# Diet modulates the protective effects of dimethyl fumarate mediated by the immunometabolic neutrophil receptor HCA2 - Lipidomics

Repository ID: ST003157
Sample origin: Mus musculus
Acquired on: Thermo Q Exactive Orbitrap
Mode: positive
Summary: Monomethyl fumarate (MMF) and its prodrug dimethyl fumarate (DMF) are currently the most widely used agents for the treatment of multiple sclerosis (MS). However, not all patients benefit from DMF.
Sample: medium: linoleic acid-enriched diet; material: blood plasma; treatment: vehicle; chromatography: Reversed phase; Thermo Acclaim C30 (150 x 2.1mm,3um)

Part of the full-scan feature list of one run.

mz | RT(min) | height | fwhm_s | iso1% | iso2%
946.879 | 21.78 | 7.8e6 | 14 | 63 | -
1942.802 | 21.78 | 3.0e6 | 22 | - | -
806.796 | 21.78 | 2.9e6 | 9 | - | -
1916.793 | 21.78 | 2.1e6 | 22 | - | -
1337.273 | 21.78 | 1.3e6 | 48 | - | -
926.819 | 21.78 | 1.2e6 | 22 | - | -
1332.314 | 21.83 | 1.1e7 | 9 | - | -
890.854 | 21.83 | 4.8e6 | 11 | 69 | -
1968.816 | 21.83 | 4.0e6 | 11 | - | -
1317.300 | 21.83 | 3.5e6 | 9 | - | -
780.780 | 21.83 | 2.6e6 | 11 | 61 | -
617.586 | 21.83 | 1.2e6 | 28 | - | -
1981.821 | 21.88 | 1.3e7 | 14 | 194 | -
591.571 | 21.88 | 9.0e6 | 11 | - | -
287.273 | 21.88 | 7.8e6 | 14 | 28 | -
674.671 | 21.88 | 7.1e6 | 11 | - | -
651.607 | 21.88 | 7.1e6 | 11 | 56 | 20
894.849 | 21.88 | 6.0e6 | 14 | 51 | -
737.695 | 21.88 | 5.6e6 | 14 | 67 | -
313.288 | 21.88 | 4.3e6 | 14 | - | -
1023.965 | 21.88 | 2.7e6 | 8 | - | -
285.257 | 21.88 | 1.9e6 | 11 | - | -
720.662 | 21.88 | 1.8e6 | 25 | - | -
301.288 | 21.88 | 1.7e6 | 11 | - | -
916.868 | 21.88 | 1.3e6 | 20 | - | -
1927.862 | 21.93 | 1.2e7 | 8 | - | -
2569.408 | 21.93 | 7.9e6 | 8 | 84 | -
1955.805 | 21.93 | 6.7e6 | 17 | 158 | -
843.777 | 21.93 | 4.3e6 | 11 | 52 | -
869.793 | 21.93 | 3.3e6 | 11 | 53 | -
2599.373 | 21.93 | 1.7e6 | 11 | 112 | -
663.455 | 21.93 | 1.2e6 | 87 | - | -
965.853 | 21.93 | 1.1e6 | 17 | - | -
383.332 | 21.93 | 5.6e5 | 126 | - | -
960.895 | 21.97 | 1.2e7 | 17 | 66 | -
993.936 | 21.97 | 9.2e6 | 11 | 86 | 33
1334.248 | 21.97 | 6.8e6 | 20 | 57 | 23
647.574 | 21.97 | 6.6e6 | 14 | 47 | -
1929.795 | 21.97 | 5.3e6 | 14 | 117 | -
2575.368 | 21.97 | 3.3e6 | 11 | - | -
